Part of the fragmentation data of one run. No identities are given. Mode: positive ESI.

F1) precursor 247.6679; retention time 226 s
mz[199.109]=7
mz[198.105]=97
mz[189.120]=11
mz[140.030]=7
mz[139.027]=100
mz[121.014]=47
mz[97.012]=15
mz[95.057]=7
mz[95.032]=25
mz[81.040]=8

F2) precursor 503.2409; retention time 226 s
mz[301.157]=7
mz[300.146]=24
mz[299.143]=100
mz[287.142]=8
mz[285.125]=4
mz[284.119]=6
mz[217.080]=4
mz[158.075]=9
mz[145.061]=5
mz[144.058]=47

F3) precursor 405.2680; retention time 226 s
mz[371.189]=24
mz[341.142]=22
mz[299.143]=38
mz[246.170]=24
mz[212.184]=40
mz[144.058]=21
mz[132.056]=100
mz[120.056]=82
mz[98.068]=36
mz[86.067]=21

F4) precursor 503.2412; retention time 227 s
mz[301.156]=6
mz[300.146]=21
mz[299.143]=75
mz[287.142]=18
mz[285.126]=7
mz[284.118]=8
mz[277.156]=6
mz[158.074]=10
mz[145.061]=11
mz[144.058]=100

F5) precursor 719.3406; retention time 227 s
mz[676.352]=38
mz[675.348]=84
mz[657.339]=41
mz[442.222]=70
mz[373.144]=62
mz[299.143]=100
mz[287.142]=47
mz[202.083]=47
mz[188.088]=32
mz[144.057]=32

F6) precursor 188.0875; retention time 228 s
mz[188.086]=6
mz[173.062]=36
mz[172.055]=100
mz[159.042]=4
mz[158.075]=30
mz[158.038]=23
mz[145.065]=5
mz[144.057]=26
mz[143.049]=12
mz[130.041]=5

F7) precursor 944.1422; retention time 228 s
mz[944.144]=66
mz[442.222]=53
mz[331.172]=27
mz[300.147]=23
mz[299.143]=100
mz[287.142]=54
mz[230.080]=37
mz[174.072]=23
mz[159.070]=92
mz[144.058]=30

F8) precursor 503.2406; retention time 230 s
mz[301.155]=6
mz[300.146]=25
mz[299.143]=100
mz[287.142]=11
mz[285.125]=8
mz[284.118]=6
mz[188.088]=7
mz[158.075]=13
mz[145.062]=5
mz[144.058]=34

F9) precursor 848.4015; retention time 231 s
mz[806.415]=21
mz[805.414]=59
mz[804.410]=100
mz[787.402]=28
mz[786.400]=50
mz[300.145]=20
mz[299.143]=91
mz[287.142]=34
mz[202.083]=28
mz[158.075]=14

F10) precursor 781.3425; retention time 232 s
mz[443.226]=28
mz[442.223]=76
mz[308.079]=8
mz[300.146]=24
mz[299.143]=100
mz[288.145]=11
mz[287.142]=53
mz[285.124]=8
mz[145.038]=28
mz[144.058]=20

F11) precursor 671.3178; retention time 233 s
mz[629.330]=10
mz[628.331]=36
mz[627.327]=72
mz[443.227]=36
mz[442.223]=100
mz[299.143]=15
mz[297.127]=15
mz[285.126]=15
mz[282.094]=9
mz[186.087]=11

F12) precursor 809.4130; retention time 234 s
mz[299.143]=100
mz[293.174]=71
mz[287.141]=44
mz[252.051]=50
mz[251.125]=36
mz[210.132]=56
mz[185.109]=35
mz[144.057]=34
mz[122.035]=69
mz[120.019]=62

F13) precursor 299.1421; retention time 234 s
mz[299.142]=100
mz[297.128]=12
mz[285.122]=18
mz[284.118]=66
mz[283.110]=24
mz[273.125]=6
mz[269.094]=13
mz[257.099]=6
mz[243.086]=7
mz[168.060]=9

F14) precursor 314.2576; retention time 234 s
mz[299.142]=20
mz[288.146]=15
mz[287.142]=100
mz[284.118]=22
mz[272.118]=36
mz[271.110]=22
mz[257.093]=15
mz[172.055]=36
mz[144.058]=28
mz[142.136]=65

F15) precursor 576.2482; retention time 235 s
mz[443.226]=36
mz[442.222]=100
mz[300.146]=18
mz[299.142]=73
mz[297.127]=17
mz[290.090]=18
mz[285.125]=16
mz[284.118]=11
mz[174.071]=11
mz[158.075]=22

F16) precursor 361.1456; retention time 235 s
mz[343.135]=30
mz[301.121]=27
mz[299.140]=30
mz[298.133]=50
mz[297.127]=100
mz[287.142]=29
mz[285.126]=30
mz[284.118]=34
mz[172.055]=48
mz[144.058]=29

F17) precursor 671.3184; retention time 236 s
mz[628.331]=28
mz[627.327]=53
mz[443.224]=38
mz[442.223]=100
mz[299.142]=45
mz[287.142]=27
mz[285.126]=22
mz[186.086]=19
mz[158.075]=20
mz[144.058]=23

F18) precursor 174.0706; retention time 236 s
mz[172.055]=4
mz[158.041]=7
mz[146.074]=22
mz[145.064]=4
mz[144.058]=29
mz[143.049]=11
mz[132.054]=6
mz[131.048]=100
mz[130.041]=89
mz[115.029]=3

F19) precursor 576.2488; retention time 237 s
mz[443.225]=35
mz[442.223]=100
mz[300.146]=21
mz[299.143]=86
mz[297.127]=19
mz[290.090]=18
mz[285.125]=21
mz[174.071]=14
mz[158.075]=27
mz[144.058]=14

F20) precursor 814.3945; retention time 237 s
mz[772.408]=12
mz[771.407]=35
mz[770.403]=60
mz[586.304]=8
mz[585.299]=18
mz[300.146]=23
mz[299.143]=100
mz[287.141]=6
mz[186.087]=6
mz[158.074]=11

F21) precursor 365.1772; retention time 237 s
mz[331.164]=15
mz[307.133]=25
mz[303.137]=19
mz[302.126]=22
mz[301.122]=100
mz[286.098]=17
mz[275.105]=22
mz[172.056]=19
mz[158.074]=15
mz[144.058]=37

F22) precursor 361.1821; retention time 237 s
mz[330.158]=21
mz[329.154]=100
mz[315.136]=18
mz[314.130]=49
mz[301.122]=13
mz[299.106]=19
mz[298.134]=13
mz[203.129]=26
mz[202.126]=54
mz[144.057]=16

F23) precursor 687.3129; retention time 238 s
mz[644.325]=49
mz[643.322]=95
mz[626.315]=22
mz[625.311]=43
mz[443.226]=38
mz[442.223]=100
mz[299.142]=19
mz[297.127]=25
mz[286.133]=21
mz[285.126]=29

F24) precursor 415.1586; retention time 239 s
mz[413.252]=4
mz[300.146]=25
mz[299.143]=100
mz[287.142]=10
mz[286.132]=5
mz[285.122]=12
mz[284.119]=45
mz[172.055]=4
mz[168.060]=4
mz[144.058]=6

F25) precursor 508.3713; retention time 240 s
mz[465.383]=18
mz[464.380]=59
mz[407.311]=4
mz[406.308]=27
mz[405.305]=100
mz[299.142]=7
mz[212.086]=6
mz[144.058]=5
mz[141.104]=7
mz[95.032]=38

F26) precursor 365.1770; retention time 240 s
mz[333.150]=21
mz[331.162]=31
mz[330.158]=24
mz[315.134]=24
mz[301.121]=47
mz[291.137]=24
mz[276.110]=31
mz[275.105]=100
mz[259.109]=39
mz[258.100]=18

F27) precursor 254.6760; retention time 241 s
mz[198.106]=100
mz[189.120]=15
mz[154.112]=14
mz[139.026]=77
mz[121.076]=7
mz[121.014]=53
mz[107.061]=9
mz[97.011]=12
mz[95.059]=9
mz[95.032]=21

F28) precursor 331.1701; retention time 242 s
mz[318.126]=100
mz[317.118]=57
mz[303.102]=61
mz[302.129]=19
mz[300.146]=17
mz[299.143]=87
mz[287.105]=14
mz[285.124]=14
mz[284.119]=39
mz[221.091]=18

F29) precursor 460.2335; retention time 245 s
mz[442.223]=68
mz[300.146]=25
mz[299.142]=100
mz[297.127]=31
mz[285.125]=26
mz[284.119]=36
mz[172.055]=35
mz[158.075]=67
mz[146.073]=29
mz[144.058]=28

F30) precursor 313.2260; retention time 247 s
mz[299.143]=20
mz[287.141]=100
mz[284.118]=24
mz[272.118]=36
mz[271.110]=21
mz[257.093]=16
mz[172.055]=39
mz[158.074]=10
mz[144.058]=33
mz[141.104]=21

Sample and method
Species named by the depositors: Several mushrooms species
Mass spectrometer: impact HD
Sample: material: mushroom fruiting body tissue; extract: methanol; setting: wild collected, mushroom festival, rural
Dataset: Mount Pisgah Mushrooms 2019 Samples
